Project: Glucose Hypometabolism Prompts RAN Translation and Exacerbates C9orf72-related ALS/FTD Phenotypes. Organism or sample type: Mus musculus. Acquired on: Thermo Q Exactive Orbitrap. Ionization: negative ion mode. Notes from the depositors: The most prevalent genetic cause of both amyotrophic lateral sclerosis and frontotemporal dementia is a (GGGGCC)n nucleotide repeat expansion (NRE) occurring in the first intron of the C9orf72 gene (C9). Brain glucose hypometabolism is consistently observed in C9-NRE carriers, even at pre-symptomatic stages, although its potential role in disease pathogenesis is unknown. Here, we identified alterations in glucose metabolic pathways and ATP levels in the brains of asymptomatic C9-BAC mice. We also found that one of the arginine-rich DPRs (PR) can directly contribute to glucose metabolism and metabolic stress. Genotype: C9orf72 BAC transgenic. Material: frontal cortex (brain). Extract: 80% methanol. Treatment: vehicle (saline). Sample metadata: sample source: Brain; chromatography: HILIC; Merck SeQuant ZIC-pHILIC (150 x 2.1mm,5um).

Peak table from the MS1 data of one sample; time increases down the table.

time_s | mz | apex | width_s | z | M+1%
176 | 228.160 | 2.5e4 | 5 | - | -
177 | 148.040 | 4.0e4 | 19 | - | -
177 | 188.039 | 2.1e4 | 9 | - | -
180 | 119.030 | 3.5e4 | 44 | - | -
184 | 207.012 | 3.2e4 | 15 | - | -
185 | 185.028 | 3.4e4 | 20 | - | -
185 | 128.031 | 2.2e4 | 9 | - | -
188 | 199.061 | 3.4e4 | 19 | - | -
189 | 114.990 | 1.3e5 | 4 | - | -
190 | 112.979 | 1.3e5 | 18 | - | -
190 | 211.010 | 5.1e4 | 14 | - | -
190 | 263.012 | 2.2e4 | 79 | - | -
192 | 127.004 | 5.2e4 | 69 | - | -
193 | 112.973 | 7.3e4 | 18 | - | -
194 | 112.953 | 2.5e5 | 6 | - | -
194 | 141.011 | 2.0e4 | 71 | - | -
196 | 356.103 | 3.8e4 | 34 | - | -
196 | 283.029 | 2.0e4 | 5 | - | -
196 | 276.992 | 2.0e4 | 14 | - | -
197 | 182.046 | 1.9e5 | 24 | - | -
197 | 158.989 | 2.5e4 | 5 | - | -
197 | 173.994 | 2.4e4 | 11 | - | -
198 | 112.997 | 1.8e5 | 11 | - | -
198 | 112.972 | 1.2e5 | 5 | - | -
198 | 112.821 | 1.1e5 | 9 | - | -
198 | 146.966 | 4.1e4 | 103 | - | -
198 | 285.032 | 4.0e4 | 13 | - | -
198 | 119.039 | 3.2e4 | 182 | - | -
198 | 201.918 | 3.0e4 | 19 | - | -
198 | 80.012 | 2.9e4 | 9 | - | -
198 | 172.098 | 2.8e4 | 17 | - | -
198 | 101.002 | 2.7e4 | 16 | - | -
199 | 234.981 | 2.6e4 | 8 | - | -
199 | 210.963 | 2.5e4 | 10 | - | -
199 | 213.964 | 2.4e4 | 11 | - | -
201 | 248.960 | 2.6e5 | 10 | - | -
201 | 190.948 | 7.7e4 | 29 | - | -
201 | 152.978 | 6.6e4 | 13 | - | -
201 | 197.963 | 6.5e4 | 10 | - | -
201 | 170.944 | 3.0e4 | 9 | - | -
201 | 183.049 | 2.4e4 | 13 | - | -
201 | 196.968 | 2.4e4 | 7 | - | -
202 | 122.022 | 5.4e4 | 23 | - | -
202 | 110.036 | 3.2e4 | 9 | - | -
203 | 179.035 | 3.6e4 | 7 | - | -
203 | 264.934 | 2.0e4 | 13 | - | -
204 | 112.992 | 2.0e5 | 20 | - | -
204 | 125.900 | 4.5e4 | 6 | - | -
204 | 355.109 | 2.0e4 | 5 | - | -
206 | 112.994 | 8.8e4 | 20 | - | -
206 | 112.975 | 5.9e4 | 23 | - | -
207 | 188.951 | 1.0e5 | 31 | - | -
207 | 266.089 | 3.3e4 | 19 | - | -
208 | 119.030 | 2.8e4 | 18 | - | -
208 | 133.052 | 2.7e4 | 42 | - | -
208 | 139.040 | 2.3e4 | 108 | - | -
209 | 287.002 | 6.7e4 | 18 | - | -
209 | 286.974 | 2.5e4 | 98 | - | -
209 | 355.076 | 2.0e4 | 14 | - | -
209 | 162.056 | 1.9e4 | 11 | - | -
211 | 118.904 | 2.3e5 | 6 | - | -
211 | 354.105 | 8.2e4 | 27 | - | -
211 | 302.107 | 2.1e4 | 19 | - | -
211 | 248.057 | 2.0e4 | 97 | - | -
212 | 116.907 | 2.3e5 | 8 | - | -
212 | 181.062 | 9.5e4 | 18 | - | -
212 | 222.897 | 4.2e4 | 12 | - | -
212 | 271.057 | 3.6e4 | 22 | - | -
212 | 168.066 | 2.1e4 | 106 | - | -
213 | 241.083 | 1.8e5 | 22 | 1 | 9
213 | 120.901 | 7.6e4 | 14 | - | -
213 | 100.985 | 7.2e4 | 98 | - | -
213 | 224.894 | 4.0e4 | 14 | - | -
213 | 113.115 | 2.2e4 | 8 | - | -
214 | 162.894 | 1.2e5 | 15 | - | -
214 | 160.897 | 1.1e5 | 14 | - | -
216 | 164.891 | 4.3e4 | 13 | - | -
216 | 169.050 | 1.9e4 | 182 | - | -
217 | 301.104 | 1.3e5 | 22 | - | -
217 | 277.059 | 4.4e4 | 22 | - | -
217 | 304.078 | 3.4e4 | 24 | - | -
218 | 199.007 | 2.5e4 | 20 | - | -
222 | 119.030 | 2.7e4 | 37 | - | -
224 | 125.900 | 3.6e4 | 21 | - | -
229 | 205.035 | 1.3e5 | 19 | 1 | 8
230 | 128.039 | 2.7e4 | 68 | - | -
232 | 128.030 | 2.6e4 | 63 | - | -
232 | 211.072 | 2.5e4 | 19 | - | -
236 | 308.100 | 3.9e4 | 20 | - | -
236 | 220.944 | 2.8e4 | 108 | - | -
237 | 248.079 | 3.5e4 | 20 | - | -
239 | 236.092 | 3.5e4 | 23 | - | -
240 | 188.986 | 1.1e5 | 12 | - | -
240 | 129.030 | 9.5e4 | 16 | - | -
240 | 159.066 | 5.4e4 | 53 | - | -
240 | 202.108 | 5.2e4 | 29 | - | -
241 | 128.040 | 2.9e4 | 75 | - | -
248 | 206.082 | 2.4e4 | 30 | - | -
250 | 87.020 | 6.8e4 | 18 | - | -
251 | 237.061 | 1.9e4 | 15 | - | -
256 | 119.030 | 2.8e4 | 23 | - | -
258 | 165.055 | 4.1e4 | 23 | - | -
258 | 119.069 | 2.0e4 | 100 | - | -
259 | 159.030 | 4.5e4 | 37 | - | -
263 | 168.999 | 1.9e4 | 22 | - | -
266 | 222.026 | 5.4e4 | 22 | - | -
266 | 119.070 | 2.0e4 | 18 | - | -
267 | 114.936 | 1.2e5 | 190 | - | -
269 | 128.030 | 2.6e4 | 24 | - | -
270 | 166.051 | 2.3e5 | 16 | 1 | 10
271 | 290.063 | 4.4e4 | 16 | - | -
271 | 172.098 | 3.7e4 | 33 | - | -
273 | 184.061 | 2.4e4 | 104 | - | -
273 | 265.041 | 2.0e4 | 16 | - | -
274 | 227.067 | 2.0e5 | 16 | 1 | 10
274 | 287.088 | 1.3e5 | 16 | 1 | 14
274 | 112.987 | 3.7e4 | 9 | - | -
274 | 122.072 | 3.5e4 | 102 | - | -
275 | 263.044 | 6.4e4 | 15 | - | -
278 | 111.015 | 2.9e4 | 8 | - | -
281 | 111.016 | 5.3e4 | 8 | - | -
281 | 128.030 | 2.5e4 | 19 | - | -
281 | 195.855 | 2.3e4 | 91 | - | -
281 | 141.011 | 1.9e4 | 81 | - | -
282 | 193.023 | 7.9e4 | 15 | - | -
282 | 151.012 | 5.7e4 | 15 | - | -
282 | 147.946 | 5.0e4 | 71 | - | -
282 | 275.026 | 2.1e4 | 14 | - | -
284 | 112.017 | 5.4e4 | 14 | - | -
285 | 197.852 | 3.1e4 | 86 | - | -
288 | 192.066 | 7.9e4 | 20 | 1 | 16
288 | 295.068 | 6.9e4 | 15 | 1 | 14
288 | 113.035 | 6.4e4 | 158 | - | -
288 | 147.066 | 2.2e4 | 21 | - | -
288 | 141.011 | 2.1e4 | 22 | - | -
288 | 205.071 | 2.1e4 | 30 | - | -
289 | 149.944 | 2.6e4 | 66 | - | -
292 | 112.988 | 3.4e4 | 8 | - | -
294 | 220.065 | 3.8e4 | 18 | - | -
294 | 143.046 | 1.9e4 | 76 | - | -
296 | 119.030 | 3.4e4 | 48 | - | -
296 | 132.982 | 3.2e4 | 113 | - | -
297 | 159.102 | 3.8e4 | 22 | - | -
300 | 125.900 | 5.4e4 | 69 | - | -
300 | 141.023 | 2.5e4 | 27 | - | -
300 | 128.041 | 2.3e4 | 11 | - | -
300 | 232.979 | 2.0e4 | 71 | - | -
302 | 283.028 | 2.7e4 | 14 | - | -
302 | 141.011 | 2.6e4 | 27 | - | -
302 | 388.073 | 2.2e4 | 12 | - | -
302 | 381.008 | 2.1e4 | 13 | - | -
302 | 345.015 | 2.0e4 | 9 | - | -
304 | 448.040 | 4.8e4 | 18 | - | -
304 | 466.051 | 2.3e4 | 11 | - | -
304 | 165.030 | 2.1e4 | 104 | - | -
304 | 141.055 | 2.1e4 | 105 | - | -
305 | 143.021 | 3.2e4 | 85 | - | -
305 | 119.039 | 3.2e4 | 26 | - | -
305 | 156.005 | 2.5e4 | 95 | - | -
305 | 103.004 | 2.0e4 | 106 | - | -
306 | 161.045 | 9.3e4 | 30 | - | -
306 | 116.972 | 9.1e4 | 287 | - | -
306 | 364.106 | 3.7e4 | 28 | - | -
306 | 126.056 | 3.0e4 | 50 | - | -
306 | 294.993 | 3.0e4 | 10 | - | -
306 | 105.017 | 2.5e4 | 27 | - | -
306 | 262.955 | 2.4e4 | 29 | - | -
306 | 121.004 | 2.4e4 | 14 | - | -
306 | 185.045 | 2.0e4 | 44 | - | -
306 | 158.118 | 2.0e4 | 12 | - | -
306 | 248.096 | 2.0e4 | 11 | - | -
307 | 237.091 | 6.4e4 | 13 | - | -
307 | 134.040 | 3.9e4 | 6 | - | -
307 | 816.255 | 3.7e4 | 23 | - | -
307 | 201.124 | 3.2e4 | 8 | - | -
307 | 137.967 | 2.6e4 | 15 | - | -
307 | 235.034 | 2.0e4 | 33 | - | -
308 | 134.041 | 1.1e5 | 13 | - | -
308 | 205.035 | 7.0e4 | 16 | - | -
308 | 83.025 | 5.3e4 | 172 | - | -
308 | 118.969 | 3.7e4 | 303 | - | -
308 | 242.966 | 3.0e4 | 18 | - | -
308 | 272.097 | 2.7e4 | 4 | - | -
308 | 238.994 | 2.3e4 | 12 | - | -
310 | 188.093 | 1.3e5 | 12 | - | -
310 | 466.101 | 4.9e4 | 7 | - | -
310 | 194.046 | 4.8e4 | 11 | - | -
310 | 504.221 | 4.7e4 | 15 | - | -
310 | 302.048 | 4.6e4 | 6 | - | -
310 | 238.108 | 4.3e4 | 18 | - | -
310 | 455.189 | 3.5e4 | 5 | - | -
310 | 122.022 | 3.4e4 | 25 | - | -
310 | 431.099 | 2.7e4 | 13 | - | -
311 | 125.900 | 6.8e4 | 12 | - | -
311 | 122.033 | 4.3e4 | 12 | - | -
311 | 271.105 | 4.1e4 | 20 | - | -
311 | 219.175 | 4.0e4 | 8 | - | -
311 | 452.078 | 3.1e4 | 7 | - | -
311 | 441.223 | 2.9e4 | 17 | - | -
312 | 330.089 | 3.1e5 | 23 | - | -
312 | 441.119 | 5.7e4 | 12 | - | -
312 | 332.061 | 5.5e4 | 15 | - | -
312 | 328.063 | 4.9e4 | 17 | - | -
312 | 310.098 | 3.3e4 | 15 | - | -
312 | 305.060 | 2.9e4 | 13 | - | -
313 | 112.999 | 2.1e5 | 110 | - | -
313 | 191.020 | 1.9e5 | 25 | - | -
313 | 326.142 | 1.3e5 | 13 | - | -
313 | 134.051 | 1.2e5 | 18 | - | -
313 | 325.961 | 1.1e5 | 11 | - | -
313 | 807.272 | 1.0e5 | 13 | - | -
313 | 555.167 | 7.7e4 | 15 | - | -
313 | 350.071 | 7.4e4 | 11 | - | -
313 | 149.027 | 6.0e4 | 13 | - | -
313 | 615.189 | 5.3e4 | 13 | - | -
313 | 134.055 | 4.9e4 | 18 | - | -
313 | 148.044 | 4.7e4 | 7 | - | -
313 | 366.015 | 3.8e4 | 14 | - | -
313 | 324.048 | 3.6e4 | 24 | - | -
313 | 306.068 | 3.5e4 | 18 | - | -
313 | 327.270 | 3.4e4 | 8 | - | -
313 | 302.205 | 1.9e4 | 8 | - | -
314 | 156.991 | 2.9e5 | 273 | - | -
314 | 81.529 | 2.5e5 | 15 | - | -
314 | 430.095 | 1.6e5 | 28 | - | -
314 | 288.072 | 1.2e5 | 14 | - | -
314 | 370.074 | 1.0e5 | 21 | - | -
314 | 231.044 | 8.2e4 | 11 | - | -
314 | 173.045 | 5.1e4 | 29 | - | -
314 | 623.174 | 3.9e4 | 6 | - | -
314 | 325.306 | 3.8e4 | 13 | - | -
315 | 267.086 | 2.4e5 | 15 | - | -
315 | 636.163 | 1.1e5 | 15 | - | -
315 | 424.089 | 7.4e4 | 21 | - | -
315 | 408.100 | 6.7e4 | 20 | - | -
315 | 331.089 | 6.0e4 | 20 | - | -
315 | 498.141 | 5.8e4 | 9 | - | -
315 | 436.194 | 5.2e4 | 15 | - | -
315 | 326.922 | 3.1e4 | 5 | - | -
317 | 107.036 | 1.2e5 | 17 | - | -
317 | 126.936 | 1.1e5 | 11 | - | -
317 | 178.051 | 1.1e5 | 15 | - | -
317 | 170.997 | 1.0e5 | 31 | - | -
317 | 352.106 | 9.3e4 | 23 | - | -
317 | 128.933 | 8.4e4 | 9 | - | -
317 | 364.066 | 8.1e4 | 21 | - | -
317 | 384.151 | 5.6e4 | 9 | - | -
317 | 185.056 | 5.5e4 | 15 | - | -
317 | 577.149 | 4.0e4 | 11 | - | -
317 | 313.090 | 3.4e4 | 14 | - | -
317 | 292.085 | 2.9e4 | 9 | - | -
318 | 325.950 | 1.4e5 | 11 | - | -
318 | 326.073 | 7.8e4 | 14 | - | -
318 | 309.096 | 7.2e4 | 15 | - | -
318 | 559.181 | 7.0e4 | 17 | - | -
318 | 490.117 | 6.2e4 | 31 | - | -
318 | 380.082 | 5.7e4 | 17 | - | -
318 | 127.051 | 4.7e4 | 160 | - | -
318 | 175.024 | 4.0e4 | 9 | - | -
318 | 328.187 | 3.7e4 | 11 | - | -
318 | 446.069 | 3.4e4 | 24 | - | -
318 | 593.207 | 3.4e4 | 11 | - | -
319 | 116.035 | 2.3e5 | 148 | - | -
319 | 134.042 | 1.8e5 | 12 | - | -
319 | 326.261 | 1.3e5 | 17 | - | -
319 | 134.006 | 1.1e5 | 20 | - | -
319 | 125.900 | 5.5e4 | 11 | - | -
319 | 356.121 | 4.8e4 | 14 | - | -
319 | 96.987 | 3.7e4 | 5 | - | -
319 | 265.974 | 3.5e4 | 7 | - | -
319 | 197.056 | 3.1e4 | 13 | - | -
320 | 124.004 | 8.7e4 | 166 | - | -
320 | 157.087 | 7.1e4 | 268 | - | -
320 | 395.132 | 5.0e4 | 17 | - | -
320 | 143.021 | 4.6e4 | 158 | - | -
320 | 231.134 | 4.5e4 | 6 | - | -
320 | 164.035 | 3.9e4 | 159 | - | -
320 | 139.040 | 3.3e4 | 4 | - | -
320 | 141.011 | 3.2e4 | 5 | - | -
321 | 135.031 | 5.6e4 | 11 | - | -
321 | 187.097 | 4.3e4 | 113 | - | -
321 | 139.007 | 4.2e4 | 13 | - | -
321 | 136.054 | 3.6e4 | 17 | - | -
321 | 128.040 | 2.8e4 | 30 | - | -
323 | 237.124 | 1.0e5 | 39 | - | -
323 | 391.142 | 8.5e4 | 11 | - | -
323 | 172.021 | 5.4e4 | 12 | - | -
323 | 239.140 | 4.6e4 | 147 | - | -
323 | 158.126 | 2.7e4 | 17 | - | -
323 | 141.055 | 2.5e4 | 103 | - | -
324 | 401.144 | 6.1e4 | 11 | - | -
324 | 185.045 | 2.7e4 | 99 | - | -
324 | 466.051 | 2.3e4 | 19 | - | -
324 | 175.044 | 2.1e4 | 37 | - | -
325 | 294.993 | 4.3e4 | 15 | - | -
325 | 719.163 | 4.2e4 | 26 | - | -
325 | 227.140 | 2.5e4 | 12 | - | -
325 | 273.091 | 2.4e4 | 23 | - | -
325 | 137.967 | 2.3e4 | 58 | - | -
325 | 388.073 | 2.3e4 | 21 | - | -
326 | 223.020 | 2.0e5 | 46 | - | -
326 | 170.024 | 1.9e5 | 12 | - | -
326 | 299.006 | 8.7e4 | 38 | - | -
326 | 305.023 | 7.7e4 | 38 | - | -
326 | 263.012 | 4.9e4 | 29 | - | -
326 | 448.040 | 4.5e4 | 15 | - | -
326 | 141.011 | 2.6e4 | 5 | - | -
326 | 284.125 | 2.5e4 | 7 | - | -
326 | 272.097 | 2.3e4 | 14 | - | -
326 | 232.028 | 2.1e4 | 7 | - | -
326 | 141.092 | 2.1e4 | 99 | - | -
327 | 135.971 | 3.2e5 | 164 | - | -
327 | 124.991 | 1.1e5 | 9 | - | -
327 | 246.981 | 7.0e4 | 34 | - | -
327 | 170.833 | 4.0e4 | 16 | - | -
327 | 111.056 | 2.8e4 | 12 | - | -
327 | 113.061 | 2.7e4 | 147 | - | -
327 | 238.994 | 2.5e4 | 13 | - | -
329 | 197.042 | 2.1e5 | 15 | 1 | 6
329 | 179.035 | 3.1e4 | 159 | - | -
329 | 141.022 | 2.6e4 | 36 | - | -
329 | 172.061 | 2.0e4 | 148 | - | -
330 | 218.049 | 5.8e4 | 9 | - | -
330 | 283.028 | 2.9e4 | 27 | - | -
330 | 286.973 | 2.0e4 | 26 | - | -
331 | 105.019 | 9.7e4 | 122 | - | -
331 | 168.836 | 3.6e4 | 14 | - | -
331 | 119.030 | 3.5e4 | 14 | - | -
331 | 172.830 | 2.1e4 | 11 | - | -
331 | 141.012 | 2.1e4 | 40 | - | -
332 | 381.008 | 2.9e4 | 29 | - | -
332 | 328.984 | 2.9e4 | 22 | - | -
332 | 345.015 | 2.3e4 | 29 | - | -
334 | 387.026 | 2.3e4 | 23 | - | -
336 | 186.113 | 2.7e4 | 15 | - | -
336 | 175.097 | 2.0e4 | 17 | - | -
338 | 131.035 | 3.2e5 | 19 | 1 | 6
338 | 112.047 | 3.1e4 | 13 | - | -
338 | 133.052 | 2.9e4 | 108 | - | -
339 | 105.019 | 9.9e4 | 18 | - | -
339 | 119.000 | 2.2e4 | 28 | - | -
339 | 122.072 | 2.1e4 | 43 | - | -
340 | 113.048 | 7.0e4 | 13 | - | -
340 | 340.924 | 3.0e4 | 21 | - | -
342 | 181.009 | 8.5e4 | 27 | - | -
342 | 128.040 | 2.9e4 | 31 | - | -
343 | 176.038 | 2.4e5 | 12 | - | -
343 | 146.028 | 1.4e5 | 12 | - | -
343 | 174.023 | 8.6e4 | 10 | - | -
343 | 264.145 | 3.4e4 | 16 | - | -
344 | 123.902 | 1.6e5 | 132 | - | -
344 | 127.897 | 3.0e4 | 55 | - | -
344 | 142.996 | 2.8e4 | 51 | - | -
344 | 112.083 | 2.2e4 | 16 | - | -
345 | 125.900 | 6.6e4 | 47 | - | -
345 | 164.058 | 2.1e4 | 12 | - | -
349 | 180.030 | 2.7e4 | 34 | - | -
349 | 251.078 | 2.5e4 | 13 | - | -
351 | 418.092 | 2.6e4 | 13 | - | -
352 | 127.040 | 7.1e4 | 69 | - | -
352 | 429.050 | 3.6e4 | 21 | - | -
352 | 119.030 | 3.3e4 | 19 | - | -
353 | 118.918 | 2.1e5 | 14 | - | -
353 | 362.987 | 3.6e4 | 10 | - | -
353 | 518.144 | 2.9e4 | 14 | - | -
354 | 243.079 | 3.7e4 | 13 | - | -
354 | 435.089 | 3.5e4 | 13 | - | -
354 | 423.043 | 2.6e4 | 18 | - | -
354 | 383.076 | 2.2e4 | 13 | - | -
354 | 173.831 | 2.0e4 | 10 | - | -
354 | 489.072 | 1.9e4 | 17 | - | -
354 | 253.093 | 1.9e4 | 26 | - | -
356 | 407.068 | 1.4e5 | 18 | 1 | 15
356 | 116.928 | 6.4e4 | 18 | - | -
356 | 147.066 | 5.4e4 | 17 | - | -
356 | 401.050 | 2.6e4 | 17 | - | -
356 | 525.087 | 2.5e4 | 10 | - | -
356 | 483.054 | 2.4e4 | 15 | - | -
356 | 145.087 | 2.2e4 | 40 | - | -
356 | 129.032 | 2.0e4 | 49 | - | -
357 | 494.121 | 1.5e5 | 10 | - | -
357 | 509.113 | 1.0e5 | 10 | 1 | 19
357 | 140.035 | 8.4e4 | 153 | - | -
357 | 591.116 | 7.5e4 | 9 | 1 | 20
357 | 385.086 | 3.9e4 | 17 | - | -
357 | 531.096 | 3.1e4 | 10 | - | -
357 | 269.059 | 3.0e4 | 13 | - | -
357 | 289.067 | 2.7e4 | 13 | - | -
357 | 128.040 | 2.6e4 | 78 | - | -
357 | 523.108 | 2.1e4 | 8 | - | -
357 | 342.987 | 2.0e4 | 8 | - | -
358 | 170.833 | 3.1e5 | 13 | 1 | 6
358 | 168.836 | 2.3e5 | 12 | - | -
358 | 200.056 | 1.1e5 | 14 | - | -
358 | 244.059 | 1.0e5 | 13 | - | -
358 | 152.035 | 7.3e4 | 28 | - | -
358 | 174.829 | 6.6e4 | 13 | - | -
358 | 341.039 | 6.3e4 | 17 | - | -
358 | 454.150 | 3.6e4 | 13 | - | -
358 | 119.030 | 3.3e4 | 24 | - | -
